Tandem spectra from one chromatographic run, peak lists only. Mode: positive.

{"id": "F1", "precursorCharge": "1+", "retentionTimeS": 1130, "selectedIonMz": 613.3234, "productMz": [57.071,223.108,307.166,308.170], "int": [100,14,57,4]}

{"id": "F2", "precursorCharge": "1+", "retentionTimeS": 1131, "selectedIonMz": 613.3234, "productMz": [57.071,223.108,307.166], "int": [100,14,61]}

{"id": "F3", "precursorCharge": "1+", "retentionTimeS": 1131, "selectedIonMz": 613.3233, "productMz": [57.071,223.108,307.166,308.169], "int": [100,16,64,5]}

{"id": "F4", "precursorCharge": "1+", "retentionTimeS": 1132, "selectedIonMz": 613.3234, "productMz": [57.071,223.108,307.166,308.171], "int": [100,14,68,5]}

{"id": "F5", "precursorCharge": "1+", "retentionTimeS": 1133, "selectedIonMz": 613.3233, "productMz": [57.071,223.108,307.166,308.169], "int": [100,14,58,4]}

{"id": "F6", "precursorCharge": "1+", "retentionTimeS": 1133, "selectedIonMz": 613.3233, "productMz": [57.071,223.108,307.166,308.167], "int": [100,14,57,5]}

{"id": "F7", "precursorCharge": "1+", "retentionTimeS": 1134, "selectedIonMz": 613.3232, "productMz": [57.071,223.108,307.166,308.169], "int": [100,15,58,5]}

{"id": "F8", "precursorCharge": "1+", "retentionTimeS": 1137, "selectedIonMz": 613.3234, "productMz": [57.071,223.108,307.166,308.169,360.192], "int": [100,16,64,5,6]}

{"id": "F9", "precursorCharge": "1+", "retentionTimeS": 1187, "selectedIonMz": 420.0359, "productMz": [88.022,119.994,148.076,151.966,164.053,166.087], "int": [87,12,100,22,71,6]}

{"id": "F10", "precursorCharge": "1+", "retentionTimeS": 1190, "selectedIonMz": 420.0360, "productMz": [88.022,119.994,148.076,149.079,151.966,164.053,166.087], "int": [86,10,100,5,22,76,10]}

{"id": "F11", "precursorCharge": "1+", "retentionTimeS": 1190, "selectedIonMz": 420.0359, "productMz": [88.022,119.994,148.076,149.080,151.966,164.053,166.087], "int": [80,10,100,4,19,67,11]}

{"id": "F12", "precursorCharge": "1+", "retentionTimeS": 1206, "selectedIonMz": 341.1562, "productMz": [57.071,59.991,116.053,172.116,173.119], "int": [27,13,82,100,5]}

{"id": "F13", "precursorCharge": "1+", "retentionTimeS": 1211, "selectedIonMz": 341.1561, "productMz": [57.071,59.991,116.053,172.116,173.118], "int": [27,15,96,100,5]}

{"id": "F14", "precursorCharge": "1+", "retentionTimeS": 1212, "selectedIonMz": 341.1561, "productMz": [57.071,59.991,116.053,172.116,173.119], "int": [32,18,92,100,6]}

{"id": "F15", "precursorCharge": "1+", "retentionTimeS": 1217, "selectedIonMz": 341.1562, "productMz": [57.071,59.991,116.053,172.116,173.119], "int": [26,15,80,100,5]}

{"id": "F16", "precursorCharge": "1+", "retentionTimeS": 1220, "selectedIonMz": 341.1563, "productMz": [57.071,59.991,116.053,172.116,173.119], "int": [29,13,91,100,5]}

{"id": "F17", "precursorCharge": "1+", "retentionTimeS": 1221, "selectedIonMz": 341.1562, "productMz": [57.071,59.991,116.053,172.116,173.119], "int": [33,13,87,100,5]}

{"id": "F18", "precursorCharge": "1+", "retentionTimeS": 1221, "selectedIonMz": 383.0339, "productMz": [59.061,155.050,168.021,169.025,170.018,182.037,183.040,184.034,187.040,259.100,287.095,289.092,302.118,383.035], "int": [5,5,68,8,21,100,9,30,6,6,13,5,6,99]}

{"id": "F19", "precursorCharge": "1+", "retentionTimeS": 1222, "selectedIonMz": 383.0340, "productMz": [59.061,155.050,168.021,169.025,170.018,182.037,183.041,184.034,187.040,259.100,287.095,289.091,301.111,302.118,383.035], "int": [4,5,64,5,20,81,8,25,6,6,13,4,3,8,100]}

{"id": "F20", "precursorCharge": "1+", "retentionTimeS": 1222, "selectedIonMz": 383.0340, "productMz": [59.061,155.050,168.021,169.025,170.018,182.037,183.040,184.034,185.934,187.040,259.100,287.095,289.091,302.118,383.035], "int": [3,4,61,4,18,81,8,23,4,7,6,11,4,8,100]}

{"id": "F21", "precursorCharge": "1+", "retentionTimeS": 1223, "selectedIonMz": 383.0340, "productMz": [59.061,155.050,168.021,169.025,170.018,182.037,183.040,184.034,187.040,259.100,287.095,301.111,302.117,383.035], "int": [4,4,63,5,18,81,9,27,6,5,13,4,7,100]}

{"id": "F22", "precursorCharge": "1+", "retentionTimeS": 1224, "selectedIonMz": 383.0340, "productMz": [59.061,155.050,156.057,168.021,169.025,170.018,182.037,183.041,184.034,187.040,259.100,287.095,301.111,302.118,383.035], "int": [4,6,3,67,5,20,82,7,26,6,5,13,4,7,100]}

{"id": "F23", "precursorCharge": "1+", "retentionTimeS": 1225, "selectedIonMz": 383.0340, "productMz": [88.022,155.049,168.021,169.025,170.018,182.037,183.041,184.034,185.934,187.039,259.099,287.095,302.118,383.035], "int": [5,5,65,6,19,80,7,25,6,6,6,13,7,100]}

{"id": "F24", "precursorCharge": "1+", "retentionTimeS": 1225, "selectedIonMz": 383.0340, "productMz": [88.022,155.050,168.021,169.024,170.018,182.037,183.041,184.034,185.934,187.040,259.100,287.095,289.093,301.111,302.118,383.035], "int": [5,6,62,5,20,82,8,26,5,7,6,13,4,4,6,100]}

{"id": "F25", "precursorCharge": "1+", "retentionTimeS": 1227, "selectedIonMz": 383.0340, "productMz": [88.022,155.050,168.021,169.025,170.018,182.037,183.041,183.938,184.034,185.934,187.040,259.100,287.095,289.092,302.118,383.035], "int": [4,4,58,4,19,79,6,3,25,5,7,5,12,4,7,100]}

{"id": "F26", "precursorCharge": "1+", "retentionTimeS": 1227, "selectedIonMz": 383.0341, "productMz": [88.022,155.050,168.021,169.025,170.018,182.037,183.041,183.938,184.034,185.934,187.040,259.100,287.095,289.093,301.113,302.118,383.035], "int": [4,4,63,5,19,83,8,3,25,8,6,5,14,4,4,6,100]}

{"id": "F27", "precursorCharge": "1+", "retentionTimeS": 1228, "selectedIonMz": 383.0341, "productMz": [88.022,155.050,168.021,169.025,170.018,182.037,183.041,184.034,185.934,187.040,259.100,287.095,289.093,302.119,383.035], "int": [5,5,66,5,17,89,9,28,7,7,7,15,5,7,100]}

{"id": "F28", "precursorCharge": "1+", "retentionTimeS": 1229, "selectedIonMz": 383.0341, "productMz": [88.022,155.050,168.021,169.025,170.018,182.037,183.041,184.034,185.934,187.040,259.099,287.095,289.094,301.111,302.119,383.035], "int": [4,4,67,5,17,87,7,28,7,7,5,12,5,5,7,100]}

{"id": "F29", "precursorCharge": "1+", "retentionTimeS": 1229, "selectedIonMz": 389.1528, "productMz": [118.066,148.076,151.045,152.054,162.055,180.011,181.019,192.102,193.110,196.043,208.043,209.051,224.074,225.078], "int": [15,6,7,6,4,10,66,9,6,100,10,80,98,6]}

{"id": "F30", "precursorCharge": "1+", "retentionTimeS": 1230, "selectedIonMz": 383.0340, "productMz": [168.021,169.024,170.018,182.037,183.040,184.034,185.934,187.040,259.100,287.095,289.091,302.118,383.035], "int": [67,5,20,100,9,30,9,6,6,14,5,7,97]}

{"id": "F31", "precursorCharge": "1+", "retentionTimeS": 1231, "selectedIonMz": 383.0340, "productMz": [88.022,155.050,156.058,168.021,169.025,170.018,182.037,183.040,184.034,185.934,187.040,259.100,287.095,289.092,301.111,302.118,383.035], "int": [5,5,4,70,6,23,86,9,26,7,7,6,11,4,5,7,100]}

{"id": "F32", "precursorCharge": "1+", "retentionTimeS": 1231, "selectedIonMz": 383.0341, "productMz": [59.061,155.050,168.021,169.025,170.018,182.037,183.041,184.034,185.934,187.040,259.100,287.095,289.092,301.111,302.118,383.035], "int": [4,5,62,5,20,79,7,25,5,7,6,12,5,4,6,100]}

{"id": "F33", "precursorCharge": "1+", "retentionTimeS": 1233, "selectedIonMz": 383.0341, "productMz": [59.061,155.050,168.021,169.025,170.018,182.037,183.040,184.034,185.934,187.040,259.101,287.094,289.092,301.110,302.118,383.035], "int": [7,5,65,6,19,89,9,28,6,7,5,14,5,4,6,100]}

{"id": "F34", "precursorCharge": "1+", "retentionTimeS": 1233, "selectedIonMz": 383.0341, "productMz": [59.061,88.022,155.050,168.021,169.025,170.018,182.037,183.040,184.034,185.933,187.040,259.100,287.095,289.092,301.110,302.118,383.035], "int": [5,4,5,66,6,22,89,9,29,5,7,6,14,4,4,6,100]}

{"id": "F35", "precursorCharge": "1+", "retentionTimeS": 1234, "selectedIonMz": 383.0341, "productMz": [59.061,155.050,168.021,169.025,170.018,182.037,183.041,184.034,185.934,187.040,259.100,287.095,289.092,302.119,383.035], "int": [5,5,64,5,20,96,9,29,5,6,7,14,5,7,100]}

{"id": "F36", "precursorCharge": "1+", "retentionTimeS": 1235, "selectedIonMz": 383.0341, "productMz": [59.061,155.050,168.021,169.025,170.018,182.037,183.041,184.034,185.934,187.040,259.100,287.095,301.110,302.117,383.035], "int": [4,5,60,5,19,90,7,26,4,6,5,12,4,5,100]}

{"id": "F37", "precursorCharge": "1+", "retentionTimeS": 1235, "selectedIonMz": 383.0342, "productMz": [59.061,88.022,155.050,168.021,169.025,170.018,182.037,183.041,184.034,185.934,187.040,259.100,287.095,289.093,301.111,302.118,383.035], "int": [5,4,6,67,6,19,84,9,26,5,6,6,14,5,4,7,100]}

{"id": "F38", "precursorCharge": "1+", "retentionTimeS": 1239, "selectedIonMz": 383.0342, "productMz": [59.061,155.050,168.021,169.025,170.018,182.037,183.040,184.034,185.934,187.040,259.100,287.095,289.092,301.111,302.118,383.035], "int": [6,4,64,5,21,84,8,27,5,7,5,12,5,4,8,100]}

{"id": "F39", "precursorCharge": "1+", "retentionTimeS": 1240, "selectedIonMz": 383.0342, "productMz": [59.061,155.050,168.021,169.025,170.018,182.037,183.041,184.034,185.934,187.039,259.101,287.094,301.112,302.118,383.035], "int": [6,4,63,4,19,87,7,28,5,7,7,11,5,6,100]}

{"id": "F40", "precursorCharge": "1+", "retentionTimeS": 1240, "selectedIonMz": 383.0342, "productMz": [59.061,155.049,168.021,169.025,170.018,182.037,183.040,184.034,185.934,187.040,259.100,287.094,289.092,301.112,302.118,383.035], "int": [4,4,60,4,20,87,8,28,6,7,5,12,5,4,7,100]}

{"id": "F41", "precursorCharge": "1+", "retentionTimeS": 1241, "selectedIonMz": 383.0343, "productMz": [59.061,88.022,155.050,168.021,169.025,170.018,182.037,183.041,184.034,185.935,187.040,259.100,287.095,289.093,302.118,383.035], "int": [5,4,5,62,4,20,90,7,27,4,6,8,13,5,7,100]}

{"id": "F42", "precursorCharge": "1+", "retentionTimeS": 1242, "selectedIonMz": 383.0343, "productMz": [59.061,88.022,155.050,168.021,169.025,170.018,182.037,183.041,184.034,185.934,187.039,259.101,287.094,289.092,302.118,383.035], "int": [7,4,5,64,4,18,89,9,28,4,6,6,13,4,7,100]}

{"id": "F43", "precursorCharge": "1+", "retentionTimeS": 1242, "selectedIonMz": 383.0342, "productMz": [59.061,155.050,168.021,169.025,170.018,182.037,183.040,184.034,185.934,187.040,259.101,287.095,289.092,302.118,383.035], "int": [6,5,69,6,19,82,8,26,5,8,5,14,5,6,100]}

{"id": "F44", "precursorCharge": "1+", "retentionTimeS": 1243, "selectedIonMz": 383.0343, "productMz": [59.061,155.050,168.021,169.025,170.018,182.037,183.041,184.034,185.934,187.040,259.100,287.095,289.093,301.111,302.118,383.035], "int": [6,4,61,6,19,84,7,25,5,7,6,11,4,4,6,100]}

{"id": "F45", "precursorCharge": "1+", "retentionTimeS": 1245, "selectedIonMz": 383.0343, "productMz": [59.061,88.022,155.050,168.021,169.025,170.018,182.037,183.041,184.034,185.934,187.040,259.099,287.095,289.091,301.111,302.118,383.035], "int": [5,3,5,61,4,17,80,7,23,4,7,5,12,4,4,8,100]}

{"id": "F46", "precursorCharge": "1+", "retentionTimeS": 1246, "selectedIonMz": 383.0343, "productMz": [59.061,88.022,155.050,168.021,169.025,170.018,182.037,183.040,184.034,185.934,187.040,259.100,287.094,289.092,302.118,383.035], "int": [5,4,6,68,6,18,94,6,27,5,6,7,13,6,7,100]}

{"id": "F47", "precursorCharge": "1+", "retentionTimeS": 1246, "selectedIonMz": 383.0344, "productMz": [59.061,148.076,155.050,168.021,169.024,170.018,182.037,183.041,184.034,185.934,187.039,259.100,287.095,301.110,302.118,383.035], "int": [5,4,4,64,5,19,92,9,28,7,8,6,12,4,7,100]}

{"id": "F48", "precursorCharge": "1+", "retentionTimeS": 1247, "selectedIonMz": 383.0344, "productMz": [155.050,168.021,169.024,170.018,182.037,183.040,184.034,185.934,187.040,259.100,287.094,289.092,302.118,383.035], "int": [4,62,6,19,100,8,26,6,6,6,11,4,8,98]}

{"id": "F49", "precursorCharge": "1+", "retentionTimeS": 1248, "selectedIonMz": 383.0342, "productMz": [88.022,155.050,168.021,169.025,170.018,182.037,183.040,183.938,184.034,185.934,187.040,259.100,287.095,289.092,301.110,302.119,383.035], "int": [5,6,64,5,20,96,9,4,28,8,8,6,13,4,4,7,100]}

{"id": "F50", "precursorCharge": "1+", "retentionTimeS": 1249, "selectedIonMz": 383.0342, "productMz": [88.022,155.050,168.021,169.025,170.018,182.037,183.041,184.034,185.934,187.040,259.100,287.095,289.092,302.118,383.035], "int": [6,5,68,6,21,97,9,30,8,9,6,14,4,8,100]}

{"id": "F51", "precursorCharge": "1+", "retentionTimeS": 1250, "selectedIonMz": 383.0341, "productMz": [88.022,148.076,155.050,168.021,169.025,170.018,182.037,183.041,183.938,184.034,185.934,187.040,208.080,259.100,287.094,289.092,302.119,383.035], "int": [5,5,5,62,5,19,87,8,4,29,7,7,4,6,13,5,7,100]}

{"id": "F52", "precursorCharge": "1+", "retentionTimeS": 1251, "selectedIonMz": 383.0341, "productMz": [88.022,148.076,155.050,168.021,169.024,170.018,182.037,183.040,183.938,184.034,185.934,187.040,208.079,259.100,287.094,289.092,301.110,302.118,383.035], "int": [5,5,4,62,5,22,86,7,4,26,7,7,5,5,10,4,4,7,100]}

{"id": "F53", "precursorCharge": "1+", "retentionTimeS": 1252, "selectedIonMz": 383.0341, "productMz": [88.022,148.076,155.049,168.021,169.025,170.018,182.037,183.040,183.938,184.034,185.934,187.040,208.080,259.100,287.094,289.092,301.111,302.118,383.035], "int": [5,5,5,65,5,17,83,8,4,25,8,8,6,7,13,4,3,6,100]}

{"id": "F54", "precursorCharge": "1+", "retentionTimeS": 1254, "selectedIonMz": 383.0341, "productMz": [88.022,119.086,148.075,155.049,168.021,169.025,170.018,174.988,182.037,183.041,184.034,185.934,187.040,208.080,259.101,287.095,289.092,302.118,383.035], "int": [5,7,7,4,65,5,20,5,86,8,28,6,8,6,6,13,4,7,100]}

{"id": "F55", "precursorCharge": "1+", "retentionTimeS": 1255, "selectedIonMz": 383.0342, "productMz": [59.061,119.086,148.076,155.050,168.021,169.025,170.018,182.037,183.041,184.034,185.934,187.039,208.079,259.100,287.094,289.091,301.112,302.119,383.035], "int": [4,5,4,4,63,5,19,89,8,27,5,7,6,7,10,4,4,7,100]}

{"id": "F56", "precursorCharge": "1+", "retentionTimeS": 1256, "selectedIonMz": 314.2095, "productMz": [121.089,134.060,148.076,149.079,153.079,184.053,185.056,200.030,232.002,259.997,271.206,287.992,288.995], "int": [28,88,71,4,31,100,6,16,10,48,8,55,4]}

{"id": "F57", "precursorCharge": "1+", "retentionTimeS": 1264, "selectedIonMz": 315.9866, "productMz": [99.081,121.089,123.117,134.060,148.076,153.079,184.053,185.056,200.030,232.002,253.195,259.997,261.000,271.206,287.992,315.987], "int": [2,12,2,35,26,12,36,3,6,4,2,18,2,2,20,100]}

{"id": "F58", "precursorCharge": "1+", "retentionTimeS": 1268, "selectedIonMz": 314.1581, "productMz": [121.089,134.060,135.064,148.076,149.080,153.079,184.053,185.057,200.030,232.002,259.997,271.206,287.992,288.995], "int": [25,97,5,70,5,34,100,6,18,11,52,4,54,5]}

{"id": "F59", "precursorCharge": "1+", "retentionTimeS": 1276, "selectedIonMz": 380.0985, "productMz": [148.076,168.021,182.037,188.968,198.041,216.999,230.978,238.090,250.036,259.009,292.046,293.050,306.062,380.099], "int": [21,5,8,6,5,11,5,45,6,17,100,10,6,37]}

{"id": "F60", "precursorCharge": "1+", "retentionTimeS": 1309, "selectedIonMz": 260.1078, "productMz": [134.060,135.064,148.076,260.108], "int": [44,2,8,100]}

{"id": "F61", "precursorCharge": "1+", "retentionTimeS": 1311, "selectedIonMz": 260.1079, "productMz": [134.060,135.064,148.076,260.108], "int": [44,2,5,100]}

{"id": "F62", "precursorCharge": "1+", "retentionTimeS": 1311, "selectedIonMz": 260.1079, "productMz": [134.060,135.064,148.076,260.108], "int": [44,2,7,100]}

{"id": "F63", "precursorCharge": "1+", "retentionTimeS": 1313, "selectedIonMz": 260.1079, "productMz": [134.060,135.064,148.076,260.109], "int": [44,2,8,100]}

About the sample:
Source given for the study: environmental samples
Sample: method: hydroxyl derivatization
Project: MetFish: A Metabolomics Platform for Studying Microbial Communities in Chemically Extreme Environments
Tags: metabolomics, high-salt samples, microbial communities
